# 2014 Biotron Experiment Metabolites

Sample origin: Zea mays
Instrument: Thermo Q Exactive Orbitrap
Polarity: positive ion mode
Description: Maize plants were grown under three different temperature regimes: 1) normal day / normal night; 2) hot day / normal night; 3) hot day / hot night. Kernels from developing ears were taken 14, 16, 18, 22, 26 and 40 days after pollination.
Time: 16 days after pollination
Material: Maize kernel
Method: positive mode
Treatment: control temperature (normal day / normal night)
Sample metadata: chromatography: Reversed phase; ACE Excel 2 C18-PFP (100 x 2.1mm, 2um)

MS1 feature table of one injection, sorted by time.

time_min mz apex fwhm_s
0.67 289.956 3.1e5 3
0.67 192.976 3.1e5 4
0.67 158.972 3.1e5 4
0.67 135.956 3.0e5 4
0.67 179.004 3.0e5 4
0.67 332.963 3.0e5 3
0.67 166.987 3.0e5 18
0.67 212.936 2.9e5 5
0.67 242.914 2.8e5 3
0.67 304.970 2.7e5 3
0.67 273.951 2.7e5 4
0.67 208.955 2.6e5 4
0.67 188.041 2.5e5 3
0.67 130.933 2.5e5 2
0.67 266.017 2.5e5 3
0.67 124.040 2.4e5 13
0.67 101.009 2.4e5 2
0.67 262.924 2.3e5 2
0.67 263.947 2.3e5 4
0.67 217.002 2.2e5 3
0.67 165.051 2.2e5 4
0.67 172.943 2.2e5 2
0.67 217.998 2.2e5 3
0.67 217.989 1.9e5 5
0.67 141.051 1.9e5 3
0.67 244.913 1.8e5 2
0.67 188.051 1.8e5 3
0.67 265.929 1.7e5 3
0.67 136.046 1.7e5 4
0.67 157.028 1.7e5 4
0.67 189.024 1.1e5 3
0.67 293.971 1.0e5 3
0.67 137.030 9.7e4 3
0.67 171.025 8.3e4 5
0.67 356.908 8.1e4 3
0.67 233.000 8.0e4 2
0.67 210.951 7.2e4 15
0.67 90.105 7.1e4 4
0.67 181.988 5.1e4 4
0.68 116.071 5.2e5 3
0.68 255.939 4.9e5 4
0.68 171.959 4.4e5 4
0.68 239.967 3.4e5 4
0.68 138.992 2.2e5 3
0.68 221.931 2.0e5 5
0.68 244.946 1.8e5 4
0.68 272.942 1.5e5 4
0.68 134.958 1.4e5 23
0.68 108.962 1.2e5 2
0.68 105.964 1.2e5 4
0.68 174.939 7.4e4 5
0.69 84.081 2.2e5 3
0.69 129.103 2.2e5 2
0.69 148.110 1.8e5 2
0.69 250.934 1.4e5 4
0.70 304.892 5.6e5 2
0.70 350.885 5.1e5 2
0.70 170.954 1.9e5 3
0.70 103.124 1.1e5 2
0.70 86.097 7.6e4 2
0.71 490.786 5.8e5 2
0.71 336.843 5.7e5 3
0.71 572.749 4.6e5 2
0.71 252.883 3.0e5 3
0.71 289.116 2.6e5 3
0.71 420.805 1.8e5 3
0.71 169.095 1.1e5 4
0.71 209.009 1.1e5 3
0.72 126.921 6.0e5 3
0.72 79.991 6.0e5 5
0.72 628.694 5.7e5 3
0.72 444.796 5.5e5 3
0.72 106.951 5.5e5 4
0.72 528.756 5.5e5 3
0.72 98.001 4.7e5 5
0.72 462.766 4.3e5 3
0.72 360.831 4.0e5 3
0.72 225.024 3.2e5 3
0.72 192.910 2.7e5 3
0.72 258.900 2.3e5 3
0.72 474.909 1.8e5 3
0.72 426.821 1.7e5 3
0.72 171.052 1.7e5 7
0.72 504.768 1.4e5 3
0.72 164.935 1.3e5 3
0.72 98.996 1.0e5 5
0.72 81.989 7.8e4 4
0.73 210.882 5.4e5 3
0.73 84.912 3.7e5 5
0.73 220.119 1.8e5 3
0.73 285.991 1.8e5 3
0.74 218.043 4.3e5 4
0.74 280.818 3.0e5 2
0.74 351.883 2.4e5 3
0.74 282.816 1.6e5 3
0.74 204.028 1.5e5 3
0.74 86.910 1.4e5 4
0.74 124.037 1.1e5 2
0.75 114.894 5.3e5 3
0.75 192.999 5.1e5 2
0.75 247.913 4.9e5 2
0.75 312.827 3.7e5 3
0.75 234.182 2.9e5 4
0.75 358.100 2.7e5 3
0.75 474.878 1.5e5 3
0.75 158.041 6.1e4 5
0.76 472.883 6.7e5 4
0.76 434.928 5.2e5 3
0.76 248.933 4.8e5 3
0.76 110.072 4.7e5 6
0.76 393.090 3.8e5 3
0.76 142.027 3.5e5 3
0.76 294.856 3.3e5 3
0.76 179.983 2.6e5 3
0.76 136.940 1.4e5 4
0.76 157.074 1.3e5 5
0.78 128.071 6.9e5 15
0.78 283.019 6.1e5 6
0.78 210.977 5.9e5 4
0.78 128.011 4.5e5 2
0.78 268.983 3.9e5 4
0.78 203.224 2.9e5 5
0.78 150.076 2.8e5 3
0.78 256.983 2.3e5 3
0.78 302.987 2.0e5 5
0.78 329.003 1.8e5 3
0.78 314.987 1.8e5 5
0.79 394.074 6.6e5 3
0.79 249.047 6.2e5 5
0.79 262.912 6.1e5 4
0.79 316.124 5.2e5 3
0.79 359.086 4.9e5 3
0.79 308.218 4.9e5 4
0.79 357.962 4.9e5 3
0.79 262.068 4.3e5 3
0.79 151.048 3.4e5 3
0.79 482.060 3.4e5 3
0.79 288.129 3.3e5 3
0.79 158.022 3.2e5 3
0.79 276.048 2.4e5 3
0.79 162.956 2.0e5 3
0.79 259.986 1.2e5 3
0.79 266.106 1.2e5 4
0.79 72.045 1.0e5 11
0.80 193.064 6.2e5 4
0.80 208.048 5.5e5 2
0.80 174.887 5.4e5 7
0.80 282.087 5.0e5 3
0.80 132.066 5.0e5 4
0.80 192.055 4.2e5 3
0.80 202.060 3.2e5 2
0.80 152.032 2.9e5 4
0.80 131.048 2.7e5 5
0.80 235.021 2.3e5 4
0.80 208.982 1.1e5 5
0.81 224.112 6.6e5 3
0.81 208.014 5.4e5 2
0.81 228.144 3.2e5 4
0.81 191.032 2.9e5 3
0.81 268.102 2.4e5 4
0.81 256.103 2.3e5 6
0.81 368.087 2.3e5 3
0.81 153.076 2.1e5 4
0.82 207.999 5.8e5 3
0.82 290.063 4.2e5 3
0.82 83.050 3.9e5 11
0.82 225.971 3.0e5 2
0.82 249.036 2.5e5 4
0.82 75.032 2.2e5 3
0.82 277.140 1.2e5 3
0.82 227.051 6.9e4 4
0.83 249.064 6.1e5 2
0.83 487.003 5.6e5 3
0.83 177.062 4.9e5 2
0.83 226.129 4.4e5 4
0.83 215.017 4.3e5 2
0.83 105.055 4.3e5 5
0.83 295.115 3.4e5 2
0.83 471.027 3.2e5 2
0.83 161.021 2.8e5 3
0.83 302.063 2.3e5 2
0.83 123.066 2.3e5 6
0.83 445.085 1.1e5 4
0.84 169.097 6.6e5 2
0.84 492.192 6.1e5 4
0.84 204.010 6.0e5 2
0.84 445.166 5.6e5 3
0.84 459.181 5.1e5 2
0.84 356.097 2.9e5 3
0.84 73.029 2.6e5 4
0.84 423.126 2.4e5 2
0.84 202.047 2.3e5 3
0.84 148.536 2.0e5 4
0.84 234.097 1.6e5 4
0.84 113.071 9.9e4 50
0.85 367.122 3.7e5 2
0.85 270.102 3.5e5 2
0.85 347.086 3.3e5 2
0.85 388.146 3.2e5 2
0.85 357.105 3.0e5 2
0.85 90.079 3.0e5 3
0.85 411.089 2.5e5 2
0.85 161.045 2.0e5 9
0.85 150.076 1.5e5 2
0.86 262.103 5.6e5 4
0.86 159.969 4.3e5 5
0.86 151.039 3.0e5 3
0.86 136.954 2.8e5 5
0.86 139.982 2.6e5 2
0.86 284.080 2.1e5 4
0.87 235.092 5.5e5 3
0.87 178.071 4.5e5 3
0.87 102.092 1.9e5 47
0.88 404.028 6.0e5 2
0.88 310.114 5.1e5 3
0.88 374.165 2.4e5 3
0.88 101.035 1.5e5 6
0.89 489.191 6.9e5 5
0.89 594.227 6.8e5 2
0.89 689.214 6.5e5 3
0.89 218.114 6.5e5 4
0.89 81.034 6.5e5 4
0.89 229.071 6.0e5 2
0.89 223.060 5.9e5 2
0.89 487.166 5.7e5 2
0.89 241.071 5.4e5 2
0.89 133.050 5.1e5 7
0.89 73.029 5.1e5 2
0.89 255.108 4.3e5 2
0.89 115.087 4.2e5 3
0.89 489.114 4.1e5 2
0.89 423.091 4.1e5 2
0.89 101.024 4.0e5 3
0.89 384.151 3.7e5 2
0.89 193.070 3.7e5 2
0.89 282.118 3.5e5 4
0.89 126.056 3.2e5 49
0.89 139.039 3.1e5 3
0.89 143.082 3.0e5 2
0.89 190.119 2.9e5 2
0.89 241.154 2.8e5 3
0.89 136.062 2.8e5 6
0.89 266.123 2.8e5 2
0.89 91.040 2.7e5 3
0.89 150.979 2.7e5 3
0.89 503.207 2.5e5 2
0.89 211.061 2.2e5 2
0.89 238.092 2.1e5 6
0.89 206.103 1.9e5 4
0.89 156.066 1.8e5 9
0.89 177.087 1.8e5 4
0.89 153.055 1.1e5 5
0.89 188.092 1.1e5 6
0.89 286.114 9.9e4 5
0.89 75.045 8.5e4 9
0.90 101.060 6.9e5 16
0.90 521.164 6.3e5 2
0.90 112.051 5.7e5 4
0.90 141.055 5.7e5 5
0.90 173.022 5.5e5 5
0.90 638.212 4.0e5 2
0.90 176.011 3.5e5 2
0.90 143.034 3.3e5 6
0.90 131.071 2.5e5 6
0.90 157.050 2.3e5 7
0.90 142.087 2.0e5 4
0.90 113.000 2.0e5 5
0.90 224.059 1.8e5 4
0.90 157.061 1.8e5 2
0.90 71.050 1.7e5 4
0.90 118.058 1.7e5 10
0.90 295.103 1.6e5 5
0.90 140.995 1.6e5 14
0.90 160.097 1.5e5 3
0.90 176.092 1.5e5 3
0.90 98.061 1.2e5 32
0.90 443.123 1.2e5 5
0.91 279.048 6.5e5 8
0.91 207.005 4.7e5 7
0.91 119.016 4.6e5 6
0.91 113.060 4.2e5 43
0.91 590.092 3.8e5 3
0.91 441.100 3.1e5 5
0.91 110.061 2.6e5 25
0.91 513.121 1.8e5 4
0.91 368.114 1.7e5 14
0.91 147.123 1.6e5 3
0.91 158.081 1.6e5 7
0.91 314.109 1.4e5 6
0.91 666.175 1.3e5 5
0.91 125.060 1.2e5 6
0.91 696.226 1.2e5 8
0.92 525.168 3.6e5 11
0.92 114.056 3.6e5 55
0.92 115.076 3.1e5 58
0.92 497.148 3.1e5 4
0.92 136.043 2.4e5 3
0.92 188.067 1.9e5 6
0.92 115.050 1.8e5 114
0.92 100.076 1.7e5 52
0.92 143.071 1.6e5 8
0.92 122.061 1.2e5 135
0.92 141.066 1.1e5 5
0.92 112.062 9.1e4 118
0.93 148.108 2.9e5 5
0.93 129.091 2.2e5 24
0.93 112.076 2.0e5 23
0.93 408.090 1.7e5 3
0.93 112.040 1.6e5 95
0.93 114.030 1.5e5 67
0.93 495.021 1.3e5 8
0.93 783.218 1.3e5 6
0.93 139.076 1.3e5 138
0.93 113.046 1.3e5 27
0.93 411.097 1.2e5 10
0.93 228.144 1.2e5 3
0.93 173.985 1.2e5 7
0.93 576.098 1.1e5 10
0.93 221.024 5.0e4 3
0.94 140.539 3.9e5 5
0.94 453.137 3.2e5 5
0.94 151.039 2.9e5 5
0.94 273.082 2.1e5 7
0.94 265.022 2.1e5 4
0.94 257.061 1.6e5 7
0.94 97.040 1.6e5 43
0.94 371.103 1.3e5 3
0.94 155.030 1.0e5 7
0.94 414.046 9.4e4 12
0.94 169.059 8.1e4 3
0.95 282.078 6.5e5 5
0.95 192.033 3.0e5 4
0.95 116.986 2.8e5 9
0.95 130.526 2.7e5 6
0.95 354.610 2.4e5 12
0.95 134.997 2.2e5 10
0.95 95.032 2.1e5 8
0.95 131.534 1.6e5 4
0.95 143.107 1.5e5 57
0.96 335.094 5.5e5 6
0.96 150.969 3.2e5 9
0.96 82.027 2.6e5 63
0.96 347.093 2.5e5 8
0.96 148.536 2.4e5 5
0.96 86.027 2.1e5 7
0.96 525.667 1.7e5 11
0.96 173.029 1.5e5 8
0.96 689.206 1.2e5 5
0.96 485.066 9.1e4 5
0.96 305.000 8.7e4 4
0.96 161.010 8.5e4 6
0.98 207.052 3.2e5 10
0.98 129.031 2.5e5 7
0.98 182.028 2.5e5 9
0.98 132.958 2.3e5 10
0.98 518.151 1.9e5 6
0.99 875.273 3.7e5 9
0.99 289.057 3.5e5 9
0.99 369.030 3.2e5 12
0.99 367.081 2.7e5 12
0.99 712.204 2.5e5 4
0.99 225.035 2.2e5 11
0.99 567.103 1.6e5 8
0.99 136.035 1.3e5 9
0.99 123.004 9.5e4 7
0.99 183.050 9.2e4 9
0.99 392.041 9.2e4 10
0.99 540.646 8.0e4 4
1.00 387.089 4.6e5 12
1.00 396.036 3.8e5 12
1.00 385.093 3.4e5 10
1.00 405.049 3.0e5 12
1.00 159.014 3.0e5 15
1.00 113.020 2.6e5 10
1.00 549.095 2.5e5 13
1.00 405.098 2.3e5 11
1.00 240.027 2.2e5 8
1.00 203.564 2.0e5 10
1.00 191.541 1.9e5 8
1.00 535.155 1.6e5 8
1.00 294.005 1.5e5 7
1.00 723.192 1.3e5 8
1.00 386.044 1.3e5 10
1.00 385.046 1.3e5 8
1.00 567.152 1.1e5 9
1.00 221.536 1.1e5 8
1.00 526.170 1.0e5 7
1.00 277.123 9.6e4 8
1.00 369.586 8.3e4 8
1.00 272.084 5.5e4 7
1.01 275.992 3.5e5 12
1.01 163.977 1.8e5 10
1.01 111.024 1.0e5 8
1.01 120.085 9.7e4 6
1.01 371.585 9.6e4 6
1.01 96.045 9.3e4 107
1.01 139.018 6.6e4 3
1.01 729.159 5.6e4 3
1.02 354.108 4.5e5 14
1.02 192.055 3.5e5 8
